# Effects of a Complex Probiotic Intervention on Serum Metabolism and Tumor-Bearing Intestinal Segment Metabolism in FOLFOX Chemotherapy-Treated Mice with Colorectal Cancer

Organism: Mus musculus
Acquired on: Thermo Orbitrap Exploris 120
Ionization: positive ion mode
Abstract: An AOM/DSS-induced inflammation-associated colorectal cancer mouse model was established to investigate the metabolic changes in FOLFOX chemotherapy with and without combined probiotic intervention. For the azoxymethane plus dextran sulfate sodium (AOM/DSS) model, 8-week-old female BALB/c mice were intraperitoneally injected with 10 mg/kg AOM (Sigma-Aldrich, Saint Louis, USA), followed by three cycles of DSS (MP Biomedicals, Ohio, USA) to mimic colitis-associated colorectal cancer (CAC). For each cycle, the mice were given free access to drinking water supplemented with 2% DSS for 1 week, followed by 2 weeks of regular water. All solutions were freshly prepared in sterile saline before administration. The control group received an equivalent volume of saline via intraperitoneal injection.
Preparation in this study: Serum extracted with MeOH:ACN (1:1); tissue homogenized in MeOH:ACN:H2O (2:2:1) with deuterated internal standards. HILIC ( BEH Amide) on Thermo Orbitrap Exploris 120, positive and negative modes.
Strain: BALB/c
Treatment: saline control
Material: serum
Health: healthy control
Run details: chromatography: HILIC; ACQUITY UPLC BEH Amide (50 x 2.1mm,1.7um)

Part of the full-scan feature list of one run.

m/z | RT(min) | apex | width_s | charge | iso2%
122.081 | 4.08 | 6.0e5 | 19 | - | -
250.178 | 4.08 | 1.7e5 | 19 | - | -
281.049 | 4.08 | 1.6e5 | 17 | - | -
275.135 | 4.08 | 1.3e5 | 3 | - | -
255.145 | 4.08 | 1.3e5 | 3 | - | -
266.173 | 4.08 | 1.2e5 | 19 | - | -
429.211 | 4.08 | 9.2e4 | 19 | - | -
252.157 | 4.08 | 6.6e4 | 18 | - | -
245.125 | 4.08 | 6.2e4 | 4 | - | -
242.079 | 4.11 | 3.9e5 | 6 | - | -
295.096 | 4.11 | 3.3e5 | 5 | - | -
231.098 | 4.11 | 1.7e5 | 3 | - | -
188.055 | 4.11 | 1.6e5 | 5 | - | -
256.094 | 4.11 | 1.0e5 | 7 | - | -
205.082 | 4.12 | 1.4e6 | 5 | - | -
84.044 | 4.12 | 1.1e6 | 4 | - | -
142.939 | 4.12 | 6.9e5 | 5 | - | -
144.982 | 4.12 | 6.1e5 | 54 | - | -
133.061 | 4.12 | 5.6e5 | 6 | - | -
134.045 | 4.12 | 2.9e5 | 5 | - | -
146.981 | 4.12 | 2.9e5 | 72 | - | -
249.108 | 4.12 | 2.3e5 | 6 | - | -
88.039 | 4.12 | 1.1e5 | 6 | - | -
116.034 | 4.12 | 6.2e4 | 6 | - | -
276.196 | 4.13 | 5.1e5 | 5 | 1 | -
310.176 | 4.13 | 3.7e5 | 5 | 1 | -
137.983 | 4.13 | 3.1e5 | 3 | - | -
338.342 | 4.13 | 1.9e5 | 6 | 1 | -
158.913 | 4.13 | 1.7e5 | 4 | - | -
257.933 | 4.13 | 1.5e5 | 3 | - | -
152.071 | 4.13 | 1.4e5 | 118 | - | -
220.916 | 4.13 | 1.2e5 | 4 | - | -
191.066 | 4.13 | 1.2e5 | 5 | - | -
240.906 | 4.13 | 1.0e5 | 4 | - | -
244.191 | 4.13 | 1.0e5 | 98 | - | -
277.180 | 4.13 | 8.8e4 | 5 | - | -
218.975 | 4.13 | 8.1e4 | 4 | - | -
212.165 | 4.13 | 7.5e4 | 90 | - | -
340.865 | 4.13 | 6.9e4 | 4 | - | -
407.229 | 4.13 | 6.1e4 | 44 | - | -
377.882 | 4.13 | 5.3e4 | 3 | - | -
128.071 | 4.14 | 2.8e6 | 21 | 1 | -
333.140 | 4.14 | 1.7e6 | 3 | - | -
226.084 | 4.14 | 1.0e6 | 5 | - | -
293.098 | 4.14 | 7.0e5 | 4 | 1 | -
262.888 | 4.14 | 5.7e5 | 5 | - | -
144.066 | 4.14 | 4.9e5 | 17 | - | -
114.055 | 4.14 | 2.6e5 | 32 | - | -
288.253 | 4.14 | 2.5e5 | 5 | 1 | -
226.180 | 4.14 | 1.3e5 | 95 | - | -
215.082 | 4.14 | 1.0e5 | 6 | - | -
157.061 | 4.14 | 9.8e4 | 64 | - | -
82.065 | 4.14 | 7.5e4 | 26 | - | -
312.155 | 4.14 | 6.7e4 | 5 | - | -
294.836 | 4.14 | 6.2e4 | 5 | - | -
230.175 | 4.14 | 5.9e4 | 87 | - | -
146.027 | 4.14 | 5.8e4 | 6 | - | -
89.035 | 4.14 | 5.5e4 | 9 | - | -
208.087 | 4.14 | 5.2e4 | 37 | - | -
84.044 | 4.16 | 1.1e6 | 4 | - | -
148.061 | 4.16 | 7.2e5 | 7 | - | -
154.074 | 4.16 | 6.6e5 | 8 | - | -
235.092 | 4.16 | 6.2e5 | 4 | - | -
174.087 | 4.16 | 4.4e5 | 35 | 1 | 7
309.129 | 4.16 | 3.1e5 | 3 | 1 | -
166.053 | 4.16 | 3.0e5 | 7 | - | -
132.066 | 4.16 | 3.0e5 | 8 | - | -
262.103 | 4.16 | 2.6e5 | 3 | - | -
213.066 | 4.16 | 2.2e5 | 51 | 1 | -
164.046 | 4.16 | 2.1e5 | 6 | - | -
337.143 | 4.16 | 1.8e5 | 104 | 1 | -
298.101 | 4.16 | 1.8e5 | 5 | - | -
202.071 | 4.16 | 1.4e5 | 7 | - | -
259.093 | 4.16 | 1.3e5 | 4 | - | -
148.074 | 4.16 | 1.0e5 | 7 | - | -
496.340 | 4.16 | 9.6e4 | 7 | - | -
155.046 | 4.16 | 8.7e4 | 32 | - | -
142.061 | 4.16 | 8.6e4 | 15 | - | -
524.371 | 4.16 | 6.5e4 | 8 | - | -
175.072 | 4.16 | 6.3e4 | 9 | - | -
89.055 | 4.16 | 5.2e4 | 5 | - | -
159.076 | 4.17 | 1.2e6 | 5 | 1 | -
305.146 | 4.17 | 8.8e5 | 3 | - | -
164.921 | 4.17 | 2.1e5 | 9 | - | -
150.058 | 4.17 | 1.6e5 | 12 | - | -
284.870 | 4.17 | 1.5e5 | 5 | - | -
315.080 | 4.17 | 1.4e5 | 2 | - | -
166.086 | 4.17 | 1.4e5 | 53 | - | -
315.153 | 4.17 | 1.1e5 | 3 | - | -
300.844 | 4.17 | 1.0e5 | 5 | - | -
182.081 | 4.17 | 1.0e5 | 47 | - | -
408.180 | 4.17 | 7.3e4 | 101 | - | -
218.092 | 4.17 | 6.3e4 | 9 | - | -
288.119 | 4.17 | 6.0e4 | 4 | - | -
138.078 | 4.17 | 5.7e4 | 41 | - | -
247.129 | 4.18 | 2.1e5 | 11 | - | -
168.077 | 4.18 | 1.5e5 | 47 | - | -
365.174 | 4.18 | 1.4e5 | 8 | - | -
180.895 | 4.18 | 1.3e5 | 13 | - | -
188.176 | 4.18 | 1.3e5 | 65 | - | -
111.067 | 4.18 | 6.5e4 | 22 | - | -
285.120 | 4.18 | 5.7e4 | 8 | - | -
187.083 | 4.18 | 5.7e4 | 7 | - | -
306.852 | 4.18 | 5.6e4 | 5 | - | -
226.119 | 4.18 | 5.4e4 | 37 | - | -
170.093 | 4.19 | 2.6e6 | 53 | - | -
232.141 | 4.19 | 3.0e5 | 6 | - | -
174.135 | 4.19 | 2.6e5 | 10 | - | -
174.099 | 4.19 | 1.4e5 | 13 | - | -
163.050 | 4.19 | 7.8e4 | 49 | - | -
203.139 | 4.21 | 3.8e5 | 10 | 1 | -
229.155 | 4.21 | 6.1e4 | 13 | - | -
233.113 | 4.22 | 1.6e5 | 4 | - | -
351.159 | 4.22 | 1.4e5 | 10 | - | -
204.134 | 4.22 | 1.0e5 | 14 | - | -
253.202 | 4.22 | 7.1e4 | 62 | - | -
214.059 | 4.22 | 6.8e4 | 11 | - | -
126.066 | 4.22 | 5.7e4 | 63 | - | -
327.080 | 4.23 | 1.8e6 | 3 | 1 | -
305.098 | 4.23 | 1.3e6 | 3 | - | -
343.054 | 4.23 | 5.4e5 | 2 | - | -
180.088 | 4.23 | 3.4e5 | 4 | - | -
173.021 | 4.23 | 1.0e5 | 11 | - | -
280.092 | 4.23 | 8.7e4 | 10 | - | -
186.099 | 4.25 | 1.3e5 | 14 | - | -
212.043 | 4.25 | 1.1e5 | 3 | - | -
114.066 | 4.26 | 8.1e5 | 106 | 1 | -
315.080 | 4.26 | 4.4e5 | 2 | - | -
266.160 | 4.26 | 3.3e5 | 5 | - | -
293.098 | 4.26 | 2.3e5 | 4 | - | -
143.082 | 4.26 | 1.1e5 | 49 | - | -
331.045 | 4.27 | 5.6e5 | 3 | - | -
304.162 | 4.27 | 9.6e4 | 4 | - | -
169.058 | 4.27 | 6.4e4 | 16 | - | -
140.118 | 4.29 | 1.3e5 | 61 | - | -
211.192 | 4.29 | 6.1e4 | 45 | - | -
597.786 | 4.30 | 8.5e4 | 6 | 2 | -
288.087 | 4.30 | 7.2e4 | 41 | - | -
250.178 | 4.31 | 1.2e5 | 43 | - | -
429.211 | 4.31 | 6.2e4 | 29 | - | -
289.126 | 4.33 | 6.9e4 | 18 | - | -
107.967 | 4.33 | 5.8e4 | 41 | - | -
156.066 | 4.33 | 5.4e4 | 10 | - | -
156.068 | 4.34 | 9.4e4 | 9 | - | -
128.954 | 4.34 | 8.4e4 | 30 | - | -
551.239 | 4.34 | 7.8e4 | 5 | - | -
140.093 | 4.37 | 5.7e5 | 21 | 1 | -
198.135 | 4.37 | 1.6e5 | 5 | - | -
369.225 | 4.37 | 5.9e4 | 6 | - | -
144.928 | 4.37 | 5.4e4 | 37 | - | -
158.104 | 4.38 | 1.0e5 | 18 | - | -
156.949 | 4.38 | 8.4e4 | 30 | - | -
269.115 | 4.38 | 6.0e4 | 6 | - | -
239.187 | 4.41 | 6.1e4 | 59 | - | -
277.103 | 4.41 | 5.7e4 | 6 | - | -
404.175 | 4.42 | 3.4e5 | 6 | 1 | -
255.134 | 4.42 | 3.2e5 | 12 | 1 | -
239.139 | 4.44 | 9.7e4 | 19 | - | -
172.923 | 4.44 | 7.3e4 | 29 | - | -
712.832 | 4.45 | 2.0e5 | 5 | 2 | -
332.193 | 4.45 | 6.5e4 | 9 | - | -
337.172 | 4.46 | 1.8e6 | 10 | 1 | 2
225.124 | 4.46 | 9.0e5 | 10 | 1 | -
662.308 | 4.46 | 1.6e5 | 4 | 2 | -
295.150 | 4.46 | 1.4e5 | 17 | - | -
72.081 | 4.49 | 3.4e5 | 86 | - | -
171.096 | 4.52 | 1.9e5 | 57 | - | -
791.847 | 4.52 | 7.5e4 | 3 | - | -
187.144 | 4.52 | 6.0e4 | 7 | - | -
89.107 | 4.52 | 5.9e4 | 69 | - | -
233.150 | 4.53 | 5.8e5 | 4 | - | -
156.084 | 4.53 | 1.6e5 | 22 | - | -
783.335 | 4.53 | 1.2e5 | 3 | 2 | -
110.071 | 4.54 | 1.5e6 | 19 | - | -
156.069 | 4.54 | 1.7e5 | 19 | - | -
790.882 | 4.54 | 8.7e4 | 5 | 2 | -
159.113 | 4.54 | 5.8e4 | 94 | - | -
263.160 | 4.56 | 6.7e4 | 30 | - | -
820.869 | 4.57 | 1.3e6 | 5 | 2 | -
770.345 | 4.57 | 3.0e5 | 5 | 2 | -
831.860 | 4.57 | 1.9e5 | 5 | 2 | -
861.385 | 4.57 | 1.4e5 | 3 | 2 | -
219.134 | 4.57 | 7.9e4 | 10 | - | -
402.098 | 4.57 | 7.6e4 | 38 | - | -
223.045 | 4.57 | 6.3e4 | 85 | - | -
842.850 | 4.57 | 6.1e4 | 5 | 2 | -
170.129 | 4.57 | 5.8e4 | 114 | - | -
781.336 | 4.57 | 5.7e4 | 3 | - | -
839.847 | 4.57 | 5.2e4 | 4 | - | -
318.130 | 4.58 | 1.2e5 | 47 | - | -
291.155 | 4.58 | 1.1e5 | 13 | - | -
606.942 | 4.60 | 1.7e5 | 5 | 3 | -
375.099 | 4.60 | 1.2e5 | 38 | - | -
205.118 | 4.60 | 1.2e5 | 17 | - | -
969.596 | 4.60 | 6.0e4 | 19 | - | -
898.920 | 4.61 | 6.0e5 | 5 | 2 | -
359.125 | 4.61 | 2.1e5 | 39 | - | -
599.615 | 4.61 | 1.3e5 | 4 | 3 | -
247.165 | 4.61 | 8.5e4 | 16 | - | -
430.162 | 4.61 | 7.9e4 | 37 | - | -
909.910 | 4.61 | 6.3e4 | 4 | 2 | -
184.073 | 4.62 | 2.8e6 | 7 | 1 | -
982.989 | 4.62 | 3.5e5 | 3 | - | -
982.739 | 4.62 | 3.1e5 | 3 | 2 | -
281.048 | 4.62 | 2.3e5 | 17 | - | -
848.395 | 4.62 | 1.8e5 | 5 | 2 | -
982.488 | 4.62 | 1.7e5 | 3 | 1 | -
988.485 | 4.62 | 1.6e5 | 3 | - | -
977.244 | 4.62 | 1.4e5 | 3 | - | -
1093.790 | 4.62 | 1.3e5 | 17 | - | -
977.494 | 4.62 | 1.2e5 | 3 | - | -
1095.540 | 4.62 | 1.1e5 | 13 | 2 | -
206.055 | 4.62 | 1.0e5 | 7 | - | -
239.001 | 4.62 | 9.2e4 | 22 | - | -
266.173 | 4.62 | 8.9e4 | 43 | - | -
1094.165 | 4.62 | 7.9e4 | 13 | - | -
275.160 | 4.62 | 6.4e4 | 14 | - | -
316.979 | 4.62 | 6.2e4 | 18 | - | -
1097.665 | 4.62 | 5.9e4 | 25 | - | -
1091.412 | 4.62 | 5.4e4 | 11 | - | -
446.136 | 4.62 | 5.2e4 | 18 | - | -
304.162 | 4.64 | 7.8e5 | 9 | 1 | -
262.051 | 4.64 | 3.3e5 | 7 | - | -
178.059 | 4.64 | 1.2e5 | 29 | - | -
386.124 | 4.64 | 8.8e4 | 38 | - | -
1094.289 | 4.64 | 6.9e4 | 17 | 2 | -
1098.413 | 4.64 | 6.6e4 | 30 | - | -
885.394 | 4.64 | 5.3e4 | 3 | - | -
110.071 | 4.65 | 1.4e6 | 4 | - | -
1092.293 | 4.65 | 1.3e5 | 9 | - | -
1092.166 | 4.65 | 1.3e5 | 8 | - | -
1090.165 | 4.65 | 1.1e5 | 8 | 1 | -
1090.290 | 4.65 | 9.4e4 | 12 | - | -
1096.413 | 4.65 | 8.8e4 | 7 | - | -
1096.289 | 4.65 | 6.9e4 | 22 | - | -
1096.164 | 4.65 | 6.9e4 | 16 | - | -
1089.911 | 4.65 | 6.3e4 | 11 | 2 | -
974.371 | 4.65 | 5.3e4 | 17 | - | -
156.091 | 4.65 | 5.3e4 | 13 | - | -
1092.545 | 4.66 | 2.0e5 | 33 | - | -
217.155 | 4.66 | 1.9e5 | 16 | - | -
1092.418 | 4.66 | 1.6e5 | 13 | - | -
1094.040 | 4.66 | 1.1e5 | 9 | 2 | -
1092.041 | 4.66 | 8.6e4 | 13 | - | -
307.150 | 4.66 | 8.0e4 | 17 | - | -
1094.415 | 4.66 | 6.7e4 | 11 | - | -
297.022 | 4.66 | 6.1e4 | 18 | - | -
276.155 | 4.68 | 4.8e5 | 9 | 1 | -
293.171 | 4.68 | 1.4e5 | 16 | 1 | -
1098.162 | 4.68 | 6.2e4 | 21 | - | -
289.140 | 4.69 | 1.5e5 | 28 | 1 | -
200.023 | 4.69 | 6.8e4 | 60 | - | -
1095.291 | 4.70 | 1.0e5 | 10 | - | -
1093.914 | 4.70 | 9.1e4 | 15 | 1 | 101
1094.667 | 4.70 | 7.4e4 | 28 | 2 | -
969.816 | 4.70 | 7.0e4 | 20 | - | -
1098.538 | 4.70 | 5.9e4 | 27 | - | -
241.031 | 4.70 | 5.5e4 | 22 | - | -
221.150 | 4.71 | 6.8e5 | 13 | 1 | -
156.069 | 4.71 | 2.1e5 | 21 | - | -
1090.039 | 4.71 | 6.3e4 | 11 | - | -
1097.913 | 4.71 | 5.9e4 | 24 | - | -
876.838 | 4.71 | 5.6e4 | 13 | - | -
976.482 | 4.71 | 5.6e4 | 21 | - | -
375.224 | 4.73 | 5.6e5 | 3 | - | -
156.070 | 4.73 | 2.3e5 | 14 | - | -
427.095 | 4.73 | 1.3e5 | 20 | - | -
971.153 | 4.73 | 5.4e4 | 9 | - | -
399.145 | 4.74 | 1.2e5 | 17 | - | -
95.060 | 4.74 | 1.1e5 | 63 | - | -
204.147 | 4.74 | 1.0e5 | 16 | - | -
110.071 | 4.75 | 1.7e6 | 13 | 1 | -
242.642 | 4.75 | 1.0e6 | 4 | 2 | -
157.074 | 4.75 | 2.7e5 | 33 | - | -
484.277 | 4.75 | 1.5e5 | 4 | - | -
124.087 | 4.75 | 1.1e5 | 64 | - | -
874.838 | 4.75 | 8.1e4 | 26 | - | -
82.053 | 4.75 | 6.7e4 | 34 | - | -
969.924 | 4.75 | 5.5e4 | 10 | - | -
158.165 | 4.77 | 7.2e4 | 75 | - | -
205.155 | 4.79 | 5.3e5 | 12 | 1 | -
70.065 | 4.79 | 4.9e5 | 4 | - | -
115.087 | 4.81 | 1.5e6 | 16 | 1 | -
218.150 | 4.81 | 1.6e5 | 13 | - | -
279.686 | 4.81 | 1.2e5 | 5 | 2 | -
969.706 | 4.81 | 8.6e4 | 13 | - | -
145.097 | 4.81 | 5.6e4 | 72 | - | -
106.086 | 4.82 | 1.5e5 | 101 | - | -
158.081 | 4.82 | 1.1e5 | 42 | - | -
175.127 | 4.82 | 9.4e4 | 4 | - | -
70.065 | 4.83 | 5.4e5 | 25 | 1 | -
188.139 | 4.84 | 6.5e5 | 13 | 1 | -
874.539 | 4.84 | 1.5e5 | 19 | - | -
301.152 | 4.84 | 1.4e5 | 3 | - | -
175.144 | 4.84 | 7.3e4 | 43 | - | -
203.140 | 4.84 | 6.3e4 | 11 | - | -
613.159 | 4.86 | 7.2e4 | 17 | - | -
175.110 | 4.87 | 4.5e5 | 24 | - | -
974.041 | 4.87 | 1.1e5 | 7 | - | -
197.101 | 4.87 | 1.1e5 | 17 | - | -
969.484 | 4.87 | 6.9e4 | 27 | - | -
973.267 | 4.87 | 6.6e4 | 23 | 3 | -
1098.661 | 4.87 | 6.3e4 | 25 | - | -
172.108 | 4.87 | 5.9e4 | 23 | - | -
175.059 | 4.87 | 5.6e4 | 9 | - | -
175.128 | 4.88 | 3.2e5 | 11 | - | -
1093.417 | 4.88 | 2.1e5 | 29 | - | -
876.539 | 4.88 | 1.6e5 | 16 | - | -
973.377 | 4.88 | 1.1e5 | 12 | 3 | -
253.096 | 4.88 | 8.8e4 | 25 | - | -
972.149 | 4.88 | 6.5e4 | 8 | - | -
219.083 | 4.88 | 6.0e4 | 14 | - | -
191.139 | 4.89 | 1.7e6 | 18 | 1 | -
1092.796 | 4.89 | 3.4e5 | 19 | 2 | -
240.111 | 4.89 | 3.3e5 | 3 | - | -
1092.671 | 4.89 | 3.0e5 | 19 | 1 | -
174.124 | 4.89 | 2.8e5 | 14 | - | -
876.140 | 4.89 | 1.7e5 | 19 | - | -
1091.416 | 4.89 | 7.7e4 | 7 | - | -
874.140 | 4.89 | 5.7e4 | 7 | - | -
189.135 | 4.90 | 1.5e6 | 23 | 1 | -
1092.921 | 4.90 | 3.4e5 | 20 | - | -
1093.045 | 4.90 | 3.4e5 | 17 | - | -
1090.543 | 4.90 | 1.9e5 | 21 | 2 | -
260.197 | 4.90 | 1.7e5 | 4 | - | -
521.021 | 4.90 | 1.6e5 | 7 | 2 | -
1093.541 | 4.90 | 1.5e5 | 35 | - | -
971.374 | 4.90 | 1.5e5 | 10 | 3 | -
297.145 | 4.90 | 1.1e5 | 35 | - | -
875.941 | 4.90 | 1.0e5 | 12 | 2 | -
1091.292 | 4.90 | 8.8e4 | 13 | - | -
1091.666 | 4.90 | 5.2e4 | 7 | - | -
176.116 | 4.92 | 8.8e5 | 25 | - | -
876.340 | 4.92 | 2.3e5 | 12 | - | -
1090.793 | 4.92 | 2.3e5 | 15 | - | -
971.486 | 4.92 | 2.2e5 | 8 | - | -
876.241 | 4.92 | 1.9e5 | 24 | - | -
319.161 | 4.92 | 1.9e5 | 21 | - | -
1090.918 | 4.92 | 1.8e5 | 18 | 1 | -
876.041 | 4.92 | 1.8e5 | 11 | - | -
874.638 | 4.92 | 1.7e5 | 10 | - | -
521.272 | 4.92 | 1.6e5 | 6 | - | -
1095.666 | 4.92 | 9.9e4 | 7 | - | -
260.172 | 4.92 | 8.9e4 | 12 | - | -
876.838 | 4.92 | 8.5e4 | 15 | - | -
874.238 | 4.92 | 8.2e4 | 18 | 2 | -
1038.648 | 4.92 | 8.2e4 | 13 | - | -
391.961 | 4.92 | 8.0e4 | 37 | - | -
874.938 | 4.92 | 7.7e4 | 10 | - | -
923.464 | 4.92 | 5.6e4 | 7 | - | -
694.360 | 4.92 | 5.6e4 | 8 | 3 | -
1093.170 | 4.93 | 3.0e5 | 15 | - | -
157.108 | 4.93 | 1.7e5 | 24 | - | -
971.265 | 4.93 | 1.2e5 | 10 | 3 | -
1095.416 | 4.93 | 1.2e5 | 30 | - | -
876.638 | 4.93 | 1.1e5 | 22 | - | -
973.153 | 4.93 | 5.6e4 | 29 | - | -
158.092 | 4.94 | 4.0e5 | 25 | - | -
191.077 | 4.94 | 1.7e5 | 14 | - | -
1095.792 | 4.94 | 1.2e5 | 8 | - | -
148.110 | 4.94 | 8.3e4 | 16 | - | -
923.577 | 4.94 | 5.9e4 | 18 | - | -
144.102 | 4.95 | 1.6e5 | 30 | - | -
1038.898 | 4.95 | 1.1e5 | 12 | - | -
973.818 | 4.95 | 9.1e4 | 36 | 3 | -
124.039 | 4.95 | 5.5e4 | 118 | - | -
130.086 | 4.97 | 2.6e6 | 18 | 1 | -
129.102 | 4.97 | 2.7e5 | 32 | - | -
1090.667 | 4.97 | 2.3e5 | 16 | - | -
169.094 | 4.97 | 1.3e5 | 15 | - | -
971.819 | 4.97 | 1.2e5 | 23 | - | -
272.018 | 4.97 | 1.1e5 | 42 | - | -
1038.772 | 4.97 | 1.0e5 | 20 | - | -
876.738 | 4.97 | 1.0e5 | 16 | - | -
252.135 | 4.97 | 6.9e4 | 19 | - | -
923.352 | 4.97 | 5.9e4 | 4 | - | -
84.081 | 4.98 | 8.1e5 | 19 | 1 | -
175.111 | 4.98 | 5.6e5 | 3 | - | -
969.593 | 4.98 | 9.4e4 | 7 | - | -
975.815 | 4.98 | 7.0e4 | 13 | - | -
877.037 | 4.98 | 6.3e4 | 11 | - | -
1095.044 | 4.98 | 5.9e4 | 10 | - | -
973.488 | 4.99 | 9.3e4 | 19 | - | -
179.129 | 5.00 | 1.4e5 | 5 | - | -
974.262 | 5.00 | 8.1e4 | 11 | - | -
1038.520 | 5.00 | 5.3e4 | 13 | - | -
161.129 | 5.01 | 2.0e6 | 13 | 1 | -
357.250 | 5.01 | 1.1e6 | 5 | 1 | -
175.132 | 5.01 | 2.0e5 | 25 | - | -
208.156 | 5.01 | 1.8e5 | 14 | - | -
147.119 | 5.01 | 9.1e4 | 8 | - | -
1091.416 | 5.01 | 7.0e4 | 12 | - | -
874.437 | 5.03 | 1.5e5 | 15 | - | -
874.338 | 5.03 | 1.3e5 | 4 | - | -
151.062 | 5.03 | 1.1e5 | 102 | - | -
972.041 | 5.04 | 1.1e5 | 4 | - | -
1039.022 | 5.04 | 5.5e4 | 25 | - | -
1098.288 | 5.05 | 7.4e4 | 4 | - | -
273.145 | 5.05 | 6.1e4 | 19 | - | -
369.250 | 5.06 | 1.2e5 | 5 | - | -
